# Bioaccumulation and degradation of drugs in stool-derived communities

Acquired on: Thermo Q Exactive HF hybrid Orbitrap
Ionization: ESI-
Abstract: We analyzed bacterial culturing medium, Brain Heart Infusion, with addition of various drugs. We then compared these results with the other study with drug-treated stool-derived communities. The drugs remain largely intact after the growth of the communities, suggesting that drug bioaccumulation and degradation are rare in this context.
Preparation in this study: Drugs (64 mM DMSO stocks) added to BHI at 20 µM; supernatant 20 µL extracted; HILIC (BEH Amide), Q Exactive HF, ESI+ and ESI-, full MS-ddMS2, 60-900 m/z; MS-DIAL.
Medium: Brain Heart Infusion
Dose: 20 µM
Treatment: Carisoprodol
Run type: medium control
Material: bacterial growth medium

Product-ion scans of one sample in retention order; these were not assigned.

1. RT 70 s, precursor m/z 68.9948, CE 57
68.9948;100

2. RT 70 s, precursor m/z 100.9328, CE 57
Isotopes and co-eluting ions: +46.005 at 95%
68.8865;57, 92.8916;60, 100.9325;100

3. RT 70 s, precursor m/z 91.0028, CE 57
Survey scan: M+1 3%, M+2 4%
72.9057;97, 74.7748;91, 75.8178;100, 78.0269;83

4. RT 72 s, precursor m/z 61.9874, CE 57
51.6667;3, 51.8758;2, 61.9874;100

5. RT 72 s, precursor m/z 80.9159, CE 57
80.9159;100, 80.9642;1

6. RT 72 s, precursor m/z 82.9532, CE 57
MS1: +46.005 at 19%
66.9583;12, 67.9281;2, 82.9533;100

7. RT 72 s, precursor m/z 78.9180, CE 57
63.9438;1, 63.9615;1, 78.9180;100

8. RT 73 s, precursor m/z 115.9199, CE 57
54.2898;6, 67.7534;7, 99.9249;68, 115.9198;100

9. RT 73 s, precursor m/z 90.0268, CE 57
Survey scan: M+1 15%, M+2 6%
64.2522;21, 87.2396;20, 90.0269;100

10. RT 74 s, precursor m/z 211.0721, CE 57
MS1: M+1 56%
59.0454;28, 63.9999;26, 78.0951;26, 82.9599;93, 138.0428;30, 139.0503;37, 151.0508;30, 167.0810;100, 170.9883;34, 211.0717;65

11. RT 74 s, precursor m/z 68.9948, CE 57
57.9171;4, 59.5441;4, 64.5814;6, 68.9948;100

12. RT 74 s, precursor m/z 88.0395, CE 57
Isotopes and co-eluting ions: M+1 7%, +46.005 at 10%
62.5703;13, 88.0395;100

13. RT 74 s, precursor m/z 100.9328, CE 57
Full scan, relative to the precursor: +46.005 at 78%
99.9249;100, 100.9329;16

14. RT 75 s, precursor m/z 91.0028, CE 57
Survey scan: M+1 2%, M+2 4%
53.3055;92, 59.1255;98, 59.6562;85, 78.6253;90, 82.4058;100

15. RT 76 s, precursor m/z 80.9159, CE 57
80.9159;100

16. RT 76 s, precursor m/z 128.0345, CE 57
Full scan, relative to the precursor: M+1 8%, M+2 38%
52.9752;15, 128.0347;100

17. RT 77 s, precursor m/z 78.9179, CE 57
78.9180;100

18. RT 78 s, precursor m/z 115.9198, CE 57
59.9762;5, 99.9249;64, 115.9199;100

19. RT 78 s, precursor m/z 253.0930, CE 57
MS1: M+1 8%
78.9180;37, 80.9159;100, 154.9798;10, 172.9901;16

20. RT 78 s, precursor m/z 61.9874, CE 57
52.9767;2, 61.9874;100

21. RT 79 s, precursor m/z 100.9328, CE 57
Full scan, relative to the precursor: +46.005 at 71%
51.1953;60, 90.5361;73, 100.9327;100

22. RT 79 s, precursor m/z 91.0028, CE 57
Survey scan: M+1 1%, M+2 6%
64.3436;90, 71.4989;89, 87.1381;100

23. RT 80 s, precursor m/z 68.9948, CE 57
68.9948;100

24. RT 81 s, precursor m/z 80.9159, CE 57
80.9159;100

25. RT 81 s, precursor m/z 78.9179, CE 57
78.9180;100

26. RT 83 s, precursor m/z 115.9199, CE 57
70.7673;6, 84.6628;5, 99.9250;69, 115.9198;100

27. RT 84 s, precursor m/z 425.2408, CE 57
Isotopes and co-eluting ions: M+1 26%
60.7792;22, 106.5849;19, 115.8973;18, 130.6809;18, 179.4574;19, 302.5600;23, 365.1884;20, 425.2430;100

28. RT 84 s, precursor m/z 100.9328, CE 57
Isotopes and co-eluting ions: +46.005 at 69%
75.9612;37, 81.9978;47, 100.9328;100

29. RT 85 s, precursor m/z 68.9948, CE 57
68.9948;100

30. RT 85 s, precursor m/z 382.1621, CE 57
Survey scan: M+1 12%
50.0049;80, 74.0248;68, 156.0660;100, 165.1097;74

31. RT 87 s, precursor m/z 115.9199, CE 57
70.9436;7, 84.0139;7, 99.9248;70, 115.9198;100

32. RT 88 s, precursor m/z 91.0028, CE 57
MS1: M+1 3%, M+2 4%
56.4270;100, 66.5840;89

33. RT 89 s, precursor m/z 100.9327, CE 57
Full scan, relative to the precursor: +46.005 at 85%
51.1827;62, 100.9327;100

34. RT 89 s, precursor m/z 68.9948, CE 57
53.9949;5, 66.7174;5, 68.9949;100

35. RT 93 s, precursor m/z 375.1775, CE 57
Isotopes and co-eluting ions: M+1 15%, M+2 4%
58.7597;23, 81.6125;22, 107.2214;26, 133.0503;52, 241.1193;100, 351.4481;25

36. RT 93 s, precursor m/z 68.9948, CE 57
67.6289;4, 68.9949;100

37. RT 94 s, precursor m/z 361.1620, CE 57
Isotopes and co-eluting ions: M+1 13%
130.0537;75, 226.7412;71, 227.2534;76, 273.2383;100, 286.2601;72

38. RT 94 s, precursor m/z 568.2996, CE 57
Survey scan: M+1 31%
66.9426;47, 116.0705;68, 195.9980;49, 326.1728;100

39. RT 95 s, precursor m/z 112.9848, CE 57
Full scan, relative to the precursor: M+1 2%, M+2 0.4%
68.9948;100, 112.9849;3

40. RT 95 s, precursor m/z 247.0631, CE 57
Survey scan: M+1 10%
83.0129;68, 138.0197;6, 145.0313;20, 247.0627;100

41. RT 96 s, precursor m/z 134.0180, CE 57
65.0135;11, 68.0243;3, 80.0241;2, 92.0245;34, 107.0355;100, 107.0579;2

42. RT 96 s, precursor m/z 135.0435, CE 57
65.0136;10, 66.0169;9, 90.9490;5, 92.0244;18, 93.0218;13, 93.0280;38, 107.0354;35, 108.0320;24, 108.0389;100

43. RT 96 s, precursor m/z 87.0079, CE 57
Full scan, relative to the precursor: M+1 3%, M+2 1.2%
77.9715;15, 87.0079;100

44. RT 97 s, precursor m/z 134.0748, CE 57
65.0136;9, 68.0243;4, 92.0246;32, 107.0127;2, 107.0355;100, 134.0713;7

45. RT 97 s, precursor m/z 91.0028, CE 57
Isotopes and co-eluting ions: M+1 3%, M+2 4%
56.7629;77, 63.9466;85, 67.1230;81, 71.4071;100

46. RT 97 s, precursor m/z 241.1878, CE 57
70.0289;10, 82.0290;43, 84.0447;4, 112.0393;9, 126.0917;4, 127.0505;6, 130.0868;10, 141.1025;27, 197.1081;4, 197.1292;100

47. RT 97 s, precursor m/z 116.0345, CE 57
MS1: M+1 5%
99.9247;97, 116.0344;100

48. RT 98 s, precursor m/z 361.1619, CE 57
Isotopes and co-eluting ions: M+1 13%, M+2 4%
78.0499;18, 98.0296;21, 197.1275;23, 241.1193;100

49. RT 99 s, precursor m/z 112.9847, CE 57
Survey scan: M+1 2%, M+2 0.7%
68.9948;100, 112.9850;3

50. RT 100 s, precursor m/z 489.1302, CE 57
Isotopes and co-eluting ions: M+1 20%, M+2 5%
60.0246;27, 242.8543;32, 245.0596;100, 302.0324;31

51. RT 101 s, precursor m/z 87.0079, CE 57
50.5961;27, 79.9590;24, 87.0078;100

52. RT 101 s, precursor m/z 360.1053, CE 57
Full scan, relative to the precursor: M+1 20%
69.1954;8, 100.3902;7, 116.0346;100, 133.4608;8, 152.4362;7, 215.4765;7, 302.5701;7

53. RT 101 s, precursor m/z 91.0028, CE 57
51.5818;66, 55.4391;55, 84.0099;100, 84.0158;71, 87.1396;69

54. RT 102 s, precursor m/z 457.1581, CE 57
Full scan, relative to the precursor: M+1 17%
169.0976;28, 171.1034;7, 213.0880;100, 223.8645;7

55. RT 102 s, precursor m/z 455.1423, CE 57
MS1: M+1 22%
52.5650;10, 61.4223;9, 62.1629;9, 77.4356;11, 93.6033;12, 118.3955;9, 167.0819;41, 211.0725;100, 270.4765;12, 385.6154;11

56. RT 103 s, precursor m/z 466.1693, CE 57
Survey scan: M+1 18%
67.0256;7, 139.0507;14, 199.0721;100, 304.2429;11, 324.0182;8

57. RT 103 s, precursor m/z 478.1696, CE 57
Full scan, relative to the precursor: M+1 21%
104.9405;11, 167.0822;19, 202.9978;10, 211.0721;100, 226.0793;11

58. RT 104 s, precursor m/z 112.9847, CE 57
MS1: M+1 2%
68.9948;100, 112.9845;5

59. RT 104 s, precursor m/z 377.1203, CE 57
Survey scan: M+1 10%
133.0499;100, 158.5296;12, 302.5526;12

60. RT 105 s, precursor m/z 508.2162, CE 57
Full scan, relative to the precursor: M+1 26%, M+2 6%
241.1180;100, 291.0247;66, 308.8186;61, 473.7899;63, 504.5358;73

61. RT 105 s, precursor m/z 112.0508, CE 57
61.9199;2, 81.0907;2, 112.0508;100

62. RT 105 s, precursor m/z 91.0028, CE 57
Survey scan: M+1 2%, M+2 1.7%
58.3028;94, 76.9773;84, 83.5892;100

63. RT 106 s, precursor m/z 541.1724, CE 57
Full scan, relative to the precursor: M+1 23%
63.0036;36, 98.0821;36, 134.0466;100, 162.0422;33, 191.0712;39, 200.9580;40, 236.0705;40, 406.1162;41, 432.8837;39

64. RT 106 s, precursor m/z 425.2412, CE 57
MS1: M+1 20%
126.8330;29, 156.0616;28, 213.1243;37, 353.3740;30, 425.2392;100

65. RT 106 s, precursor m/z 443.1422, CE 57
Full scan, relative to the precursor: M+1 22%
56.5302;55, 57.7976;56, 66.1142;61, 68.7706;56, 80.0774;53, 166.6123;66, 199.0722;100, 237.6959;62

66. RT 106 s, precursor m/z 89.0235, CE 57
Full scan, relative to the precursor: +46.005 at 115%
55.9134;8, 85.2901;8, 89.0236;100

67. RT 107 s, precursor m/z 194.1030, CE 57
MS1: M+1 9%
84.0098;65, 84.1191;59, 128.9522;66, 150.0558;100

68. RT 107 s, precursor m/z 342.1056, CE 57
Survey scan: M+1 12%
59.1968;5, 75.0079;100, 81.1991;6, 96.2177;5, 143.6167;5, 335.4995;6

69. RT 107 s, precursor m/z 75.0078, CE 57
56.7123;4, 66.3688;3, 67.7692;4, 69.9522;4, 72.9921;7, 75.0078;100

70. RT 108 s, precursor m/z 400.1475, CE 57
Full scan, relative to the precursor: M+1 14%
89.8751;23, 105.9475;19, 133.0493;100, 233.9008;20

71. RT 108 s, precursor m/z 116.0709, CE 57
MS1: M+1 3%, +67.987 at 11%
99.9249;17, 116.0708;100

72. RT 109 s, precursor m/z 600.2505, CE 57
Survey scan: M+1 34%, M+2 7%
95.9749;58, 104.9380;78, 169.9355;68, 361.2634;69, 600.2502;100

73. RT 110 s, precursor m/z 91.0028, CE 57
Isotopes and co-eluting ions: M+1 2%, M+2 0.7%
61.0760;100, 67.0667;84, 71.0565;95, 82.9616;81

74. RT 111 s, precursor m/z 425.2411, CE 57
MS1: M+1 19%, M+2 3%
55.3456;14, 62.6445;12, 75.8121;15, 95.6402;14, 205.6414;15, 260.3187;17, 425.2402;100

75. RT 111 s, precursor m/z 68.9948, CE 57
68.9949;100

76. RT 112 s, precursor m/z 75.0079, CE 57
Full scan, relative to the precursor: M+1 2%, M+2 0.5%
60.5065;1, 72.9921;6, 75.0079;100

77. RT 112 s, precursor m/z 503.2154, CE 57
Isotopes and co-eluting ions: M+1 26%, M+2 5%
53.9131;68, 158.9721;76, 180.9892;79, 215.2684;82, 275.1031;100, 437.4605;86

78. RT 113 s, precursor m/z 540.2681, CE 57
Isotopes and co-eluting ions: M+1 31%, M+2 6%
76.9055;27, 88.0398;42, 207.0937;40, 312.1566;100

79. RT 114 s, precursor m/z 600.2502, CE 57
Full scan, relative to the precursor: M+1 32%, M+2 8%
107.9030;39, 245.9926;47, 493.1758;45, 542.4276;40, 600.2514;100

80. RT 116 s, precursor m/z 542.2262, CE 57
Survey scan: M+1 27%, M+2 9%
79.9392;42, 152.8776;39, 227.1031;51, 314.1143;100

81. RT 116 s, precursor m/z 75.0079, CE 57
72.9919;4, 75.0079;100

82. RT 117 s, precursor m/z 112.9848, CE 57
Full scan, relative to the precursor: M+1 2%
68.9948;100, 112.9851;4

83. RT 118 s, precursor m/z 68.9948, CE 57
50.0361;5, 52.5557;5, 68.9949;100

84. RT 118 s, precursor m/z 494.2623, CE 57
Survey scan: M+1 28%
116.0715;18, 163.1153;14, 363.6920;18, 494.2640;100

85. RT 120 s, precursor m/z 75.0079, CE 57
75.0079;100

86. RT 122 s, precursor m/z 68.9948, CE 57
52.0666;4, 54.3607;4, 63.8762;5, 68.9949;100

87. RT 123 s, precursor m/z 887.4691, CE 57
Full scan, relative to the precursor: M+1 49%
82.7240;100, 127.6079;92, 181.6797;89, 189.9461;95, 199.5792;86, 212.8548;87, 255.1943;97

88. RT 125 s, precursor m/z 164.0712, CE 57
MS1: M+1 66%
52.0651;10, 72.0079;39, 147.0446;100, 158.1661;9, 164.0711;72

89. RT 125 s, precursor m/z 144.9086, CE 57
52.0163;13, 72.0467;13, 80.9643;100, 118.0377;14

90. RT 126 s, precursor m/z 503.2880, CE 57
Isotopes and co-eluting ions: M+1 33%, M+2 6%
61.4393;11, 95.5533;12, 100.1210;11, 192.1712;12, 503.2892;100

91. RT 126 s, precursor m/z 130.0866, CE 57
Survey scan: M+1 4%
58.9978;5, 130.0866;100

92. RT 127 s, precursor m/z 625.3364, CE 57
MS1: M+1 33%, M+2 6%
79.9996;20, 191.9547;18, 194.9381;18, 237.8775;17, 625.3351;100

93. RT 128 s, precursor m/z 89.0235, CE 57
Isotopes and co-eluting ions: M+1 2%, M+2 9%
52.9634;18, 64.6524;17, 77.3375;17, 89.0237;100

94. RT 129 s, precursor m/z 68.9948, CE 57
55.3708;6, 58.8173;5, 60.1764;6, 68.9948;100

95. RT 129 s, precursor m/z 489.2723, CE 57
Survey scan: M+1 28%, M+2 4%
183.1507;13, 187.8901;15, 261.2562;14, 481.4228;17, 489.2741;100

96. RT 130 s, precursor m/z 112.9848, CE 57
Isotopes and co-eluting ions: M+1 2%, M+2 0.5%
68.9948;100, 112.9852;5

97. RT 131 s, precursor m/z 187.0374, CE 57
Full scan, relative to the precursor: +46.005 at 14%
51.8759;49, 58.1132;45, 58.4458;47, 59.6682;43, 82.5786;55, 88.0395;100, 97.0245;48, 136.3432;49, 137.6067;51, 157.2518;51

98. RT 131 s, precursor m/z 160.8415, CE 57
160.7985;1, 160.8164;1, 160.8415;100, 160.8752;2

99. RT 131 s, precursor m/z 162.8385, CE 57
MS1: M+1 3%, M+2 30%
162.7954;2, 162.8385;100, 162.8712;2

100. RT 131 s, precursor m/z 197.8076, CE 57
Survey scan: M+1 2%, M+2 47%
160.8415;37, 162.8064;2, 162.8386;100, 162.8810;2, 197.8077;78
